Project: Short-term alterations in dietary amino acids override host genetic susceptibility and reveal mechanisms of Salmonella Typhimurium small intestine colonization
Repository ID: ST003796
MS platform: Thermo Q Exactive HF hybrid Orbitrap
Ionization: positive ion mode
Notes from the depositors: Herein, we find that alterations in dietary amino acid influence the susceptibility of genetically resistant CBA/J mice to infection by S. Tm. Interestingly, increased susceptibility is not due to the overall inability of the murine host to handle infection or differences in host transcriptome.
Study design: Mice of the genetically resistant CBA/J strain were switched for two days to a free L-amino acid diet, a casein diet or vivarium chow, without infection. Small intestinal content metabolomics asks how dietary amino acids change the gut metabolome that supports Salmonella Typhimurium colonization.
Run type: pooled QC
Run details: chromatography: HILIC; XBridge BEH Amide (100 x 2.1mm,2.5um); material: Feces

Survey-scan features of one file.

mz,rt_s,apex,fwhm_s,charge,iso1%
219.1817,263,3.4e5,7,-,-
445.3747,263,3.0e5,10,1,25
361.2555,264,6.8e5,7,-,-
336.1916,264,5.6e5,11,1,22
134.1176,264,5.5e5,9,-,-
152.0563,266,2.1e6,8,-,-
92.0372,266,6.3e5,20,-,-
173.1398,267,6.2e5,8,-,-
329.1495,267,4.5e5,8,1,20
327.1523,269,8.8e5,5,-,-
326.2074,269,8.0e5,35,1,17
314.0916,269,7.1e5,7,-,-
150.0776,269,4.8e5,7,-,-
712.4240,269,4.2e5,7,1,32
332.1815,269,3.0e5,16,1,21
290.0860,269,2.9e5,7,-,-
362.2173,270,1.7e6,8,1,19
192.0880,270,1.1e6,10,1,9
568.2915,270,9.8e5,10,1,29
116.0818,270,9.8e5,7,-,-
528.2987,270,9.5e5,8,1,33
302.1501,270,8.2e5,7,1,24
285.0755,270,6.9e5,5,1,20
385.1606,270,6.1e5,7,-,-
510.2889,270,4.0e5,10,-,-
312.1415,270,3.6e5,7,-,-
188.0918,270,3.5e5,8,-,-
242.1136,270,3.4e5,19,1,12
490.1457,270,3.0e5,5,-,-
492.2777,270,2.8e5,10,-,-
255.0650,271,1.9e6,7,1,15
375.1875,271,1.5e6,7,1,19
130.0500,271,7.0e5,7,-,-
135.0302,271,6.9e5,8,-,-
153.0540,271,6.9e5,8,-,-
475.1348,271,5.2e5,7,1,20
246.1337,271,3.5e5,14,-,-
102.0915,271,3.5e5,13,-,-
180.0657,271,3.3e5,8,-,-
376.1499,271,2.9e5,5,-,-
